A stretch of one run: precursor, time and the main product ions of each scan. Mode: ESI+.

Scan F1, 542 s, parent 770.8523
m/z	Abundance
226.9516	100
158.9642	45
90.9773	44
362.9264	21
430.9134	11
294.9391	3
214.2672	2
121.0981	2

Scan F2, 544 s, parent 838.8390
m/z	Abundance
226.9516	100
158.9643	44
90.9773	32
362.9272	25
430.9153	19
294.9408	4
310.0299	2

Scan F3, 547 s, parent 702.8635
m/z	Abundance
226.9516	100
158.9643	53
90.9772	43
362.9264	15
294.9388	4
430.9142	3

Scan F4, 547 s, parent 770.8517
m/z	Abundance
226.9516	100
158.9642	46
90.9772	29
362.9263	14
430.9119	8
294.9385	2

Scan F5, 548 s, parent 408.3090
m/z	Abundance
250.1778	100
81.0192	86
94.0269	37
178.1201	26
221.1752	23
164.1048	21
206.1516	19
150.0886	18
266.1722	16
136.0734	14
192.1360	13
108.0425	11
122.0582	7
248.1630	7
220.1680	6
236.1632	6
95.0347	4
151.0972	4
275.1100	3
90.0751	3
360.7855	3
147.0726	2

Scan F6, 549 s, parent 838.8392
m/z	Abundance
226.9517	100
158.9643	45
90.9772	33
362.9273	25
430.9139	18
294.9369	3
546.2736	2

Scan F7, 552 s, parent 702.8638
m/z	Abundance
226.9517	100
158.9643	54
90.9772	45
362.9263	16
294.9394	4
430.9140	4

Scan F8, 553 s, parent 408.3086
m/z	Abundance
250.1779	100
81.0192	79
94.0270	43
221.1754	27
266.1729	22
206.1513	18
164.1053	18
178.1208	18
150.0895	16
192.1361	15
136.0736	13
248.1632	11
108.0426	9
122.0578	7
91.9471	6
236.1622	5
316.2083	4
170.9528	4

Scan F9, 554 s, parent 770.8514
m/z	Abundance
226.9516	100
158.9643	47
90.9772	37
362.9262	21
430.9134	11
294.9369	3
310.0629	3
613.1950	2
159.8729	2

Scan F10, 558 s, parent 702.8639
m/z	Abundance
226.9517	100
158.9643	49
90.9772	38
362.9263	18
430.9142	4
294.9396	4

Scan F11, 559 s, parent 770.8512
m/z	Abundance
226.9517	100
158.9643	51
90.9772	36
362.9262	18
430.9132	9
294.9391	3

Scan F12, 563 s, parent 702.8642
m/z	Abundance
226.9516	100
158.9642	55
90.9772	43
362.9269	20
430.9148	4
294.9404	3

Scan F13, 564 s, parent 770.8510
m/z	Abundance
226.9516	100
158.9641	45
90.9771	31
362.9276	17
430.9135	8
294.9401	3
310.0540	3
249.0872	2
452.6846	2
86.0696	2
284.3281	2

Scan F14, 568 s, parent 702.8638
m/z	Abundance
226.9517	100
158.9642	50
90.9773	37
362.9266	18
294.9391	5
430.9124	3

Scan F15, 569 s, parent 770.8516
m/z	Abundance
226.9516	100
158.9642	49
90.9772	34
362.9265	18
430.9158	13
294.9389	3

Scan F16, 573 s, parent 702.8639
m/z	Abundance
226.9518	100
158.9643	49
90.9773	37
362.9268	17
430.9136	4
294.9387	4

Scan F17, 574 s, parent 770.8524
m/z	Abundance
226.9517	100
158.9642	50
90.9773	36
362.9269	16
430.9146	8
294.9393	5

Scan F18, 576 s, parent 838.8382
m/z	Abundance
226.9517	100
158.9642	44
90.9772	29
362.9262	23
430.9152	17
294.9406	4
498.8982	2

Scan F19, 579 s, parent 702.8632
m/z	Abundance
226.9518	100
158.9644	47
90.9773	37
362.9265	17
294.9398	5
430.9130	3

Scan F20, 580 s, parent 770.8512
m/z	Abundance
226.9518	100
158.9643	48
90.9773	36
362.9265	18
430.9148	8
294.9399	3

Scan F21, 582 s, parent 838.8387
m/z	Abundance
226.9517	100
158.9643	45
90.9772	30
362.9265	23
430.9142	14
294.9398	5

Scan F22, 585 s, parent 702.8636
m/z	Abundance
226.9517	100
158.9642	50
90.9772	37
362.9264	17
430.9156	5
294.9388	4

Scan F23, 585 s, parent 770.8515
m/z	Abundance
226.9517	100
158.9643	46
90.9772	37
362.9266	16
430.9130	8
294.9383	3

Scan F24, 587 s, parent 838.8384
m/z	Abundance
226.9518	100
158.9643	37
90.9773	28
362.9267	20
430.9143	15
294.9386	4

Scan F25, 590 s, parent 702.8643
m/z	Abundance
226.9518	100
158.9643	50
90.9773	40
362.9269	18
294.9383	5
430.9147	4

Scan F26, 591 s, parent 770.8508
m/z	Abundance
226.9517	100
158.9643	45
90.9773	35
362.9263	19
430.9148	8
294.9401	4

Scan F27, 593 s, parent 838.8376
m/z	Abundance
226.9517	100
158.9643	42
90.9772	29
362.9265	25
430.9149	17
294.9388	5

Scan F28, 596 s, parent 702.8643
m/z	Abundance
226.9517	100
158.9643	46
90.9773	35
362.9265	16
430.9145	4
294.9396	4

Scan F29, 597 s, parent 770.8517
m/z	Abundance
226.9518	100
158.9643	52
90.9773	40
362.9264	18
430.9137	8
294.9397	4

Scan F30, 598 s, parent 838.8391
m/z	Abundance
226.9518	100
158.9643	43
90.9773	30
362.9263	21
430.9146	18
294.9394	4

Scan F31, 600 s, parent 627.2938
m/z	Abundance
627.2952	100
142.9388	62
569.2533	11
507.3485	6
226.9532	6
90.9771	4
218.9214	3
158.9647	3
82.9456	3
256.0798	2
186.9424	2
100.0742	2

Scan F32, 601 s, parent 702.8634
m/z	Abundance
226.9517	100
158.9643	53
90.9773	38
362.9265	19
430.9138	5
294.9382	4

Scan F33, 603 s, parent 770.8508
m/z	Abundance
226.9518	100
158.9643	46
90.9773	37
362.9268	21
430.9145	10
294.9395	4

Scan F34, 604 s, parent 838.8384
m/z	Abundance
226.9518	100
158.9643	44
90.9773	33
362.9266	22
430.9143	16
294.9396	5

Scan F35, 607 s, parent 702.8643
m/z	Abundance
226.9518	100
158.9643	50
90.9773	37
362.9268	18
430.9146	5
294.9389	4

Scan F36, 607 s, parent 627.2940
m/z	Abundance
627.2947	100
142.9388	79
569.2487	11
218.9196	8
90.9773	8
226.9516	7
82.9454	7
507.3447	7
158.9639	4
145.9112	4
416.9313	4
388.1156	4

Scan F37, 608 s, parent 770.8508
m/z	Abundance
226.9518	100
158.9643	44
90.9773	36
362.9266	21
430.9138	9
294.9393	3

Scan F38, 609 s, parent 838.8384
m/z	Abundance
226.9518	100
158.9644	42
90.9773	27
362.9269	23
430.9147	14
294.9395	4

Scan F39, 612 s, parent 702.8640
m/z	Abundance
226.9517	100
158.9643	50
90.9773	37
362.9265	18
430.9141	5
294.9390	4

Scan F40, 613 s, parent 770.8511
m/z	Abundance
226.9518	100
158.9643	50
90.9773	38
362.9264	19
430.9140	8
294.9388	3

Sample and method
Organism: Stachytarpheta cayennensis
Acquired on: Q Exactive
Material: plant
Latitude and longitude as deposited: 21.64 N, 158.07 W
Method: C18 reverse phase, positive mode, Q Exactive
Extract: methanol-water (4:1)
Project: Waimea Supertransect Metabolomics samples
